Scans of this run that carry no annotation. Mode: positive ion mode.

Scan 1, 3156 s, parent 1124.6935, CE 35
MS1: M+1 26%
mass_to_charge = np.array([995.724,1038.711,1065.795,1066.605,1067.628,1096.656,1106.574])
rel = np.array([6,4,15,100,4,4,28])

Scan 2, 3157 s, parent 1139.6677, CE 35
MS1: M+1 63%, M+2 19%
mass_to_charge = np.array([1010.518,1053.567,1081.555,1082.621,1121.587])
rel = np.array([4,3,100,4,39])

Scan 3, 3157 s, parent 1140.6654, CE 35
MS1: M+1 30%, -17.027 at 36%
mass_to_charge = np.array([1011.604,1081.638,1082.558,1121.726,1122.565])
rel = np.array([4,36,100,13,41])

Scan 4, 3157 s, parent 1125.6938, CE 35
mass_to_charge = np.array([995.704,996.596,1038.547,1039.613,1066.063,1066.663,1067.576,1096.588,1097.646,1106.614,1107.599])
rel = np.array([7,7,3,4,25,82,100,4,4,23,27])

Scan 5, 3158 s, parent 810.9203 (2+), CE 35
mass_to_charge = np.array([308.230,666.123,680.088,681.002,722.616,727.608,736.376,737.001,780.584,788.066,788.919,793.231,794.057,801.432,994.363,1065.520,1066.558,1164.509,1165.568,1166.626,1221.597,1222.596])
rel = np.array([4,22,89,10,25,5,100,73,3,23,7,13,4,3,5,12,6,27,17,5,11,7])

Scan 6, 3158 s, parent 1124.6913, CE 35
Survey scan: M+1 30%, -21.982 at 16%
mass_to_charge = np.array([994.603,995.645,1038.651,1065.652,1066.608,1067.510,1096.740,1105.565,1106.565])
rel = np.array([4,7,4,48,100,4,3,10,25])

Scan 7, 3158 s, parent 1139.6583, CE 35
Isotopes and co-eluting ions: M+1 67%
mass_to_charge = np.array([1010.506,1081.540,1082.499,1121.567])
rel = np.array([4,100,3,39])

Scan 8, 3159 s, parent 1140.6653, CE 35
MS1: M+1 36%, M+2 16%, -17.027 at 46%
mass_to_charge = np.array([1010.564,1011.535,1054.568,1081.597,1082.596,1121.605,1122.582])
rel = np.array([4,4,4,87,100,31,41])

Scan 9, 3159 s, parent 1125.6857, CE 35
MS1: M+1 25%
mass_to_charge = np.array([996.604,1039.670,1066.589,1067.576,1097.701,1106.953,1107.664])
rel = np.array([7,3,23,100,4,5,26])

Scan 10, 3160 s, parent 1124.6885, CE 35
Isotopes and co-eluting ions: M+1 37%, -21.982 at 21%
mass_to_charge = np.array([995.664,1038.506,1065.673,1066.590,1067.690,1096.604,1106.591])
rel = np.array([6,5,11,100,3,4,26])

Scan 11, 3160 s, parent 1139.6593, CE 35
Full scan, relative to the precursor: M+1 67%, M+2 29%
mass_to_charge = np.array([1010.468,1081.549,1082.516,1121.554])
rel = np.array([4,100,3,38])

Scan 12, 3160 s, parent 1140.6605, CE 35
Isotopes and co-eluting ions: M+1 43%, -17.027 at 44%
mass_to_charge = np.array([1010.509,1011.568,1081.551,1082.596,1121.576,1122.579])
rel = np.array([4,4,82,100,32,40])

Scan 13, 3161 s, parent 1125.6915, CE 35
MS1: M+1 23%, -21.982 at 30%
mass_to_charge = np.array([995.618,996.715,1039.649,1066.567,1067.595,1096.558,1097.587,1106.649,1107.636])
rel = np.array([7,5,3,100,88,4,4,20,25])

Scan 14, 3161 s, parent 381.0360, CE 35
mass_to_charge = np.array([312.132,313.031])
rel = np.array([43,100])

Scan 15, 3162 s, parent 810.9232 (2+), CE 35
mass_to_charge = np.array([308.150,456.200,538.343,666.063,679.877,680.527,722.599,727.538,736.359,736.960,737.598,779.382,788.032,788.931,792.985,793.638,994.318,995.443,1065.417,1066.386,1164.501,1165.552,1166.566,1221.597,1222.598,1358.659])
rel = np.array([3,4,3,23,53,40,21,5,100,60,9,4,27,7,8,11,7,4,11,8,25,14,5,10,6,4])

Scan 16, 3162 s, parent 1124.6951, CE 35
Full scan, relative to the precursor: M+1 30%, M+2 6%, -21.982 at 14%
mass_to_charge = np.array([995.646,1038.666,1065.809,1066.658,1067.573,1096.760,1106.593])
rel = np.array([7,4,23,100,3,4,31])

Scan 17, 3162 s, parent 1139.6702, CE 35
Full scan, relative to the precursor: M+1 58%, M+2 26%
mass_to_charge = np.array([1010.495,1053.556,1081.549,1082.619,1121.577])
rel = np.array([5,4,100,4,38])

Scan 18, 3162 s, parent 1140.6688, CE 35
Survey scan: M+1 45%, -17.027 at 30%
mass_to_charge = np.array([1011.524,1054.555,1081.566,1082.545,1112.623,1121.579,1122.580])
rel = np.array([4,3,36,100,3,12,41])

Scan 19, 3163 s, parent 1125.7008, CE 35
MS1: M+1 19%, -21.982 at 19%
mass_to_charge = np.array([995.578,996.594,1039.721,1065.832,1066.742,1067.613,1097.685,1106.549,1107.581])
rel = np.array([4,7,3,6,54,100,4,10,31])

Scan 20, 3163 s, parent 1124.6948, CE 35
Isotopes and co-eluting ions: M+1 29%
mass_to_charge = np.array([994.600,995.576,1038.567,1065.667,1066.628,1096.644,1105.778,1106.652])
rel = np.array([3,8,4,36,100,3,8,26])

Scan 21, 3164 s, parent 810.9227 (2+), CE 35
mass_to_charge = np.array([666.024,680.031,680.959,722.332,723.005,727.880,736.570,737.461,787.813,788.559,793.172,794.010,1065.410,1066.483,1164.467,1165.521,1221.585,1222.703])
rel = np.array([14,53,6,7,8,6,100,10,7,12,6,4,7,3,17,9,9,4])

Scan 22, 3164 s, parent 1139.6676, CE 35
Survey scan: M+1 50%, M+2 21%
mass_to_charge = np.array([1010.583,1081.579,1121.540])
rel = np.array([4,100,36])

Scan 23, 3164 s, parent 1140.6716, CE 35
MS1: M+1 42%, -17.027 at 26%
mass_to_charge = np.array([1011.549,1081.541,1082.550,1121.575,1122.565])
rel = np.array([4,45,100,14,39])

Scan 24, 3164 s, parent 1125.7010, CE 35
mass_to_charge = np.array([995.656,996.587,1039.576,1066.613,1067.618,1097.673,1106.639,1107.607])
rel = np.array([6,7,4,74,100,5,15,26])

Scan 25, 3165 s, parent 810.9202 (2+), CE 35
mass_to_charge = np.array([439.157,666.090,680.082,680.918,722.593,727.990,736.385,737.095,788.143,788.957,793.203,793.973,801.591,994.451,995.446,1065.410,1066.514,1164.478,1165.573,1221.492,1222.429])
rel = np.array([4,21,79,9,18,9,100,64,24,5,12,7,5,4,3,10,5,30,13,9,7])

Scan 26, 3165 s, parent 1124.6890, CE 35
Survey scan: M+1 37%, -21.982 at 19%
mass_to_charge = np.array([995.593,1038.674,1065.728,1066.616,1067.579,1096.647,1105.800,1106.603])
rel = np.array([7,3,19,100,4,4,4,26])

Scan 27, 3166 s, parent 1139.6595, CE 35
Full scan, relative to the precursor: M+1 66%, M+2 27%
mass_to_charge = np.array([1010.600,1053.580,1081.550,1082.632,1121.554])
rel = np.array([4,3,100,3,41])

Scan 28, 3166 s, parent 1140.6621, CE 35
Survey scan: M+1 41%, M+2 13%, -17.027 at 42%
mass_to_charge = np.array([1011.687,1081.747,1082.640,1112.458,1121.694,1122.621])
rel = np.array([5,33,100,3,8,43])

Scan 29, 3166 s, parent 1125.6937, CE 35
mass_to_charge = np.array([995.809,996.759,1039.688,1066.472,1067.555,1097.641,1106.750,1107.635])
rel = np.array([4,6,4,24,100,3,4,24])

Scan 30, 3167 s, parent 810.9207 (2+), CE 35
mass_to_charge = np.array([665.805,666.423,671.156,680.036,680.906,722.518,727.684,736.357,737.085,788.125,793.198,794.065,801.622,994.414,995.420,1065.442,1066.488,1164.518,1165.555,1221.512,1222.511])
rel = np.array([10,9,3,71,7,18,7,100,60,24,10,6,4,6,3,10,4,23,15,10,5])

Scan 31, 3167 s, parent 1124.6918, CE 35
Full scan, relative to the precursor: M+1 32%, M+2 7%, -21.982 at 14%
mass_to_charge = np.array([995.555,1038.588,1065.842,1066.664,1067.614,1096.610,1106.548])
rel = np.array([7,4,18,100,3,4,28])

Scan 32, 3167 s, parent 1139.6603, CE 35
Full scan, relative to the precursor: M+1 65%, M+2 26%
mass_to_charge = np.array([1010.620,1081.523,1121.579])
rel = np.array([3,100,38])

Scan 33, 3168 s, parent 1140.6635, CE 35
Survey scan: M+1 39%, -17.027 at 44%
mass_to_charge = np.array([1011.639,1081.550,1082.572,1121.757,1122.623])
rel = np.array([4,41,100,19,39])

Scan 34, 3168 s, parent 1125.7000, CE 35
mass_to_charge = np.array([995.579,996.611,1038.654,1039.675,1065.751,1066.629,1067.592,1096.579,1097.727,1106.561,1107.629])
rel = np.array([7,6,3,4,9,100,98,4,4,23,25])

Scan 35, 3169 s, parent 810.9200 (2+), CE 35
mass_to_charge = np.array([666.014,679.808,680.531,722.328,722.984,727.615,736.582,737.487,788.092,793.185,794.011,994.351,1065.406,1066.402,1164.521,1165.517,1221.484,1222.472])
rel = np.array([15,29,21,9,5,3,100,8,13,7,3,3,10,3,18,10,7,4])

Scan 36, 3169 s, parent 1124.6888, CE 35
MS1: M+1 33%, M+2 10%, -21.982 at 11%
mass_to_charge = np.array([995.642,1038.641,1066.527,1096.403,1106.634])
rel = np.array([6,3,100,4,21])

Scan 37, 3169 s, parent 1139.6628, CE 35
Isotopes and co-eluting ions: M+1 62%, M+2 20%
mass_to_charge = np.array([1010.512,1081.524,1121.544])
rel = np.array([4,100,38])

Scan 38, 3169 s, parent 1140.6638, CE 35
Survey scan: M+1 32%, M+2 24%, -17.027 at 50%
mass_to_charge = np.array([1010.463,1011.559,1081.565,1082.574,1121.611,1122.569])
rel = np.array([4,4,100,95,37,38])

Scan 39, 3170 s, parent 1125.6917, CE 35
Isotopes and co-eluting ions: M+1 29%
mass_to_charge = np.array([995.670,996.576,1039.659,1066.001,1066.663,1067.633,1097.635,1106.645,1107.603])
rel = np.array([3,6,4,9,57,100,4,14,27])

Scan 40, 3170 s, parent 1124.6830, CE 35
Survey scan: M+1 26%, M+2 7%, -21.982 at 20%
mass_to_charge = np.array([995.576,1038.635,1065.712,1066.605,1067.627,1105.785,1106.628])
rel = np.array([7,4,19,100,3,4,23])

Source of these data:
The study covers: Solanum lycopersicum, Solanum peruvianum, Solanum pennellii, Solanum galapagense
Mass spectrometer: LTQ-FT (Thermo Fisher Scientific)
Sample: cultivar: LA3858; organism: Solanum peruvianum; tissue: fruit
Project: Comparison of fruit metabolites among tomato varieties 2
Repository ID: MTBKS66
